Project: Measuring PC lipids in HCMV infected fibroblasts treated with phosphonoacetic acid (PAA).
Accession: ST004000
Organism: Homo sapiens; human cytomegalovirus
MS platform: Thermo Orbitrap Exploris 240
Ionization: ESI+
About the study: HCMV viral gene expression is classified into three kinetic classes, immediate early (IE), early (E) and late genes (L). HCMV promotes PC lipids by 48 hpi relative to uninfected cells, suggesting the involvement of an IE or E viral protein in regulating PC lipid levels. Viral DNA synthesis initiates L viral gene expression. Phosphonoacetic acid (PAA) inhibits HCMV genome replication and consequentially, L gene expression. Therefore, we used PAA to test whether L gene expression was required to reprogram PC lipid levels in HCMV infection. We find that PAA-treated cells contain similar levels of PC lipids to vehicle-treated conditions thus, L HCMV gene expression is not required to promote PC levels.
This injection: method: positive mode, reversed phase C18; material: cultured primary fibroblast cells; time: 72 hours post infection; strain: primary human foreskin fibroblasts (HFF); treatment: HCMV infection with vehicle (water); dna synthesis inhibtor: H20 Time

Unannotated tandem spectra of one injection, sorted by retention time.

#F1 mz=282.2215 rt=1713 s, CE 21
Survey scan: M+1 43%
66.645, 22 | 74.182, 18 | 90.977, 26 | 126.533, 18 | 136.479, 20 | 202.078, 100 | 227.442, 18 | 274.572, 19 | 282.222, 97

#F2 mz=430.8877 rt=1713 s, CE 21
61.990, 23 | 98.876, 21 | 98.984, 23 | 109.938, 21 | 116.072, 21 | 158.964, 96 | 202.078, 100 | 212.101, 22 | 230.958, 24 | 276.753, 23 | 403.456, 24

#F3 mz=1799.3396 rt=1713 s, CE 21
157.692, 71 | 218.227, 83 | 251.151, 93 | 421.117, 86 | 487.000, 85 | 1109.968, 88 | 1174.455, 100

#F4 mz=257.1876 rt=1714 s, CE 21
52.759, 10 | 57.553, 9 | 60.435, 11 | 119.551, 11 | 165.530, 10 | 257.188, 100

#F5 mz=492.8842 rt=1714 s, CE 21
102.128, 100 | 132.076, 8 | 138.060, 7 | 158.964, 10 | 215.785, 6

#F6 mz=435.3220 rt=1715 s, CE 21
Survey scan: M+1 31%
156.838, 87 | 193.789, 91 | 261.211, 100 | 318.030, 89 | 324.651, 100

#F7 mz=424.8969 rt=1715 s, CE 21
81.890, 11 | 90.977, 14 | 143.878, 13 | 158.964, 40 | 179.226, 12 | 203.086, 100 | 286.795, 13 | 353.719, 12 | 424.895, 22

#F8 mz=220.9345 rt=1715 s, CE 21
65.011, 39 | 87.065, 46 | 90.977, 100 | 123.997, 41 | 130.951, 43

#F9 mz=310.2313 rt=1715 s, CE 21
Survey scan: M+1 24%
75.090, 21 | 125.107, 23 | 162.948, 20 | 207.186, 57 | 255.119, 23 | 294.169, 24 | 310.231, 100

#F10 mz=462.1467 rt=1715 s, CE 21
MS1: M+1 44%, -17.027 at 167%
98.951, 17 | 182.059, 16 | 203.085, 100 | 366.307, 15

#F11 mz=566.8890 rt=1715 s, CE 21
115.024, 15 | 203.085, 100 | 328.699, 14 | 474.176, 15

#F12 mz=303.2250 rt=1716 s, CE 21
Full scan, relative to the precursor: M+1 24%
55.240, 39 | 64.978, 38 | 102.128, 100 | 130.671, 33 | 147.234, 34 | 170.314, 35

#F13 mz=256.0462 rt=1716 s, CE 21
80.075, 10 | 148.049, 10 | 194.009, 77 | 202.090, 17 | 256.046, 100

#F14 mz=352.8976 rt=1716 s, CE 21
51.057, 75 | 63.063, 79 | 64.938, 81 | 65.943, 72 | 80.948, 87 | 109.113, 100 | 181.807, 73 | 189.828, 72 | 201.877, 81 | 204.126, 79 | 219.264, 78 | 231.293, 79 | 297.354, 73 | 327.001, 71

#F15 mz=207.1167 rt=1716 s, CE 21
61.920, 74 | 108.892, 52 | 115.880, 53 | 125.107, 100 | 207.117, 66

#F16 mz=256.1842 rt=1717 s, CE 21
66.051, 2 | 73.078, 2 | 143.134, 2 | 194.009, 14 | 203.085, 12 | 219.919, 2 | 256.184, 100

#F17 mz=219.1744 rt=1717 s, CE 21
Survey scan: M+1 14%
120.157, 7 | 121.861, 7 | 203.085, 41 | 219.174, 100

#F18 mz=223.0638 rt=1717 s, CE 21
52.989, 22 | 75.913, 20 | 149.024, 28 | 168.183, 22 | 223.064, 100

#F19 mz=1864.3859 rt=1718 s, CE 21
174.787, 79 | 175.896, 64 | 321.499, 64 | 347.742, 71 | 402.106, 66 | 632.764, 77 | 748.693, 72 | 1015.589, 69 | 1265.641, 76 | 1431.893, 100

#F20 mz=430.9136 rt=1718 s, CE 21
98.903, 13 | 98.984, 29 | 158.964, 80 | 183.952, 16 | 203.085, 100 | 208.953, 17 | 312.066, 14

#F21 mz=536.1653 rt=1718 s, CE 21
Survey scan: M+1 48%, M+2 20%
93.029, 27 | 124.018, 28 | 129.918, 29 | 130.123, 27 | 253.261, 27 | 281.051, 40 | 296.073, 27 | 299.062, 44 | 376.033, 30 | 378.157, 28 | 536.165, 100

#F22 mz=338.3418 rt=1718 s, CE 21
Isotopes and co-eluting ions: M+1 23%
57.070, 7 | 71.920, 7 | 203.085, 43 | 261.126, 7 | 328.908, 9 | 338.342, 100

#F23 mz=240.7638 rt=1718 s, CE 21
68.024, 17 | 203.085, 100

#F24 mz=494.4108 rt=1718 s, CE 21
52.913, 99 | 62.532, 100 | 66.191, 97 | 88.369, 83 | 153.312, 87 | 243.498, 92

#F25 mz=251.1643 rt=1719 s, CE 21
203.086, 100 | 251.164, 88

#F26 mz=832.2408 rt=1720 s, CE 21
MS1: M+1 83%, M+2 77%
215.070, 5 | 221.084, 17 | 239.096, 8 | 281.051, 14 | 299.062, 16 | 341.020, 6 | 355.070, 64 | 359.028, 7 | 437.348, 5 | 467.867, 6 | 641.478, 7 | 704.287, 7 | 707.199, 6 | 832.240, 100

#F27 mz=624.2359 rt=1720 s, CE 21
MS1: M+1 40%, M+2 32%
89.111, 35 | 157.116, 36 | 239.096, 60 | 253.787, 31 | 366.062, 32 | 465.411, 32 | 508.871, 33 | 525.703, 28 | 624.236, 100

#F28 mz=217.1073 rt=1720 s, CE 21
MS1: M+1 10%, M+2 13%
81.871, 6 | 146.859, 6 | 155.071, 15 | 168.208, 6 | 173.081, 17 | 204.003, 5 | 217.106, 100

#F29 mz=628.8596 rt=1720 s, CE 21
74.032, 17 | 78.083, 20 | 108.122, 16 | 131.940, 17 | 152.086, 16 | 202.051, 17 | 203.086, 100 | 331.381, 18 | 413.730, 22 | 458.173, 18

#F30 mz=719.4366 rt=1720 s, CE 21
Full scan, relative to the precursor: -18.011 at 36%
95.931, 74 | 133.057, 94 | 294.024, 86 | 349.413, 81 | 425.278, 98 | 447.910, 100 | 529.821, 90 | 623.534, 87

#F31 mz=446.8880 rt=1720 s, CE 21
55.315, 41 | 64.897, 41 | 79.318, 45 | 82.395, 39 | 99.765, 42 | 149.023, 100 | 157.215, 48 | 172.743, 40 | 223.808, 39 | 395.498, 44

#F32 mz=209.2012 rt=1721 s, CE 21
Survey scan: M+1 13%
63.081, 2 | 69.880, 2 | 82.078, 2 | 149.024, 2 | 209.201, 100

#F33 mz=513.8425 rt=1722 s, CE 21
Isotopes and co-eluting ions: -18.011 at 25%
88.051, 100 | 107.033, 80 | 115.998, 83 | 157.182, 88 | 207.939, 81 | 497.543, 92

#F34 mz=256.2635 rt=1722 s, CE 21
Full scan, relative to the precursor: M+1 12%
194.010, 8 | 240.782, 1 | 256.263, 100

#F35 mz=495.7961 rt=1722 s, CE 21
54.057, 85 | 54.950, 100 | 69.979, 82 | 96.036, 92 | 131.163, 86 | 206.774, 82 | 274.711, 88

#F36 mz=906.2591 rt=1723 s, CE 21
104.018, 17 | 114.855, 17 | 173.835, 17 | 203.086, 84 | 206.056, 15 | 224.195, 15 | 230.861, 16 | 259.960, 15 | 281.051, 18 | 299.063, 19 | 347.084, 15 | 355.070, 43 | 429.089, 30 | 554.146, 17 | 658.901, 17 | 906.256, 100

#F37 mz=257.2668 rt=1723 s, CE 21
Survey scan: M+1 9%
70.952, 7 | 149.185, 7 | 195.013, 12 | 203.085, 42 | 211.190, 7 | 220.904, 6 | 236.161, 6 | 257.267, 100

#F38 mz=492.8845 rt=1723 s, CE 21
77.090, 7 | 97.042, 8 | 102.128, 100 | 102.982, 7 | 104.997, 7 | 158.964, 12 | 250.296, 7 | 394.146, 8 | 492.886, 13

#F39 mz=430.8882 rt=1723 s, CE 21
85.931, 18 | 98.984, 27 | 153.924, 21 | 158.964, 96 | 178.158, 20 | 203.086, 100 | 368.751, 19

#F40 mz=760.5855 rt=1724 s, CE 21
85.914, 7 | 96.951, 6 | 149.045, 12 | 173.879, 7 | 184.073, 100 | 185.865, 7 | 203.086, 35 | 223.063, 7 | 223.244, 7 | 238.893, 7 | 239.095, 9 | 281.051, 18 | 283.049, 8 | 299.063, 36 | 300.062, 9 | 301.060, 12 | 356.068, 9 | 357.067, 9 | 359.030, 9 | 360.029, 10 | 415.038, 10 | 417.035, 10 | 429.087, 8 | 430.088, 10 | 431.084, 13 | 505.106, 19 | 570.826, 8 | 760.583, 65

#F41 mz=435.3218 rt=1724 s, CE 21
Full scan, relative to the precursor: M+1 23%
105.954, 89 | 123.936, 86 | 186.989, 97 | 319.356, 100

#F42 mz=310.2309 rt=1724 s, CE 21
181.842, 14 | 202.078, 83 | 203.081, 17 | 207.185, 48 | 310.230, 100

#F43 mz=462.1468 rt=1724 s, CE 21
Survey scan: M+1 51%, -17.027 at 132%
50.027, 20 | 53.914, 18 | 53.934, 19 | 59.017, 20 | 79.004, 18 | 79.113, 17 | 202.078, 100 | 203.085, 31 | 382.842, 20 | 400.125, 19

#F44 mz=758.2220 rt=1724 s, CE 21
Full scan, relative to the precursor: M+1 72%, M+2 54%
149.045, 7 | 167.055, 4 | 184.073, 5 | 202.078, 14 | 221.085, 7 | 225.043, 4 | 233.042, 3 | 239.094, 7 | 281.052, 10 | 299.061, 35 | 341.018, 7 | 355.070, 14 | 359.028, 18 | 415.037, 15 | 428.859, 3 | 429.090, 15 | 503.108, 17 | 506.225, 3 | 727.863, 3 | 758.221, 100

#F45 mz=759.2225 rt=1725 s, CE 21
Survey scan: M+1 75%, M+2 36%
111.985, 3 | 149.045, 9 | 184.074, 7 | 202.078, 20 | 205.237, 3 | 221.084, 5 | 225.044, 4 | 239.094, 4 | 281.050, 10 | 282.052, 4 | 284.097, 4 | 299.062, 22 | 300.062, 10 | 348.306, 3 | 355.070, 6 | 356.070, 4 | 357.021, 4 | 359.029, 8 | 360.028, 5 | 415.037, 7 | 416.036, 8 | 429.086, 4 | 430.089, 9 | 444.182, 4 | 504.112, 6 | 759.222, 100

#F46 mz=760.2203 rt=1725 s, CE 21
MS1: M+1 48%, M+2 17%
149.045, 4 | 184.073, 17 | 202.077, 23 | 203.083, 5 | 221.084, 5 | 225.043, 4 | 239.157, 4 | 281.050, 9 | 299.061, 13 | 301.059, 8 | 355.071, 8 | 357.068, 6 | 359.028, 6 | 417.036, 9 | 431.085, 6 | 703.036, 4 | 735.619, 4 | 760.219, 100

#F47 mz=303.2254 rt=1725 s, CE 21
75.879, 15 | 90.937, 18 | 102.128, 44 | 137.830, 20 | 202.078, 100

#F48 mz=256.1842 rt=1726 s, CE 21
74.102, 1 | 135.070, 1 | 137.991, 1 | 194.009, 10 | 202.077, 7 | 256.184, 100

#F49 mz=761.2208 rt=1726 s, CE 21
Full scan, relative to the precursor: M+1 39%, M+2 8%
120.856, 9 | 149.045, 12 | 159.122, 8 | 184.073, 38 | 202.078, 43 | 299.062, 21 | 400.261, 9 | 506.165, 9 | 761.219, 100

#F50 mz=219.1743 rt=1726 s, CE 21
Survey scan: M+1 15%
202.078, 45 | 203.086, 11 | 219.174, 100

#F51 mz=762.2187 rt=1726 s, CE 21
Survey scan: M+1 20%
202.078, 90 | 352.036, 16 | 489.675, 16 | 762.220, 100
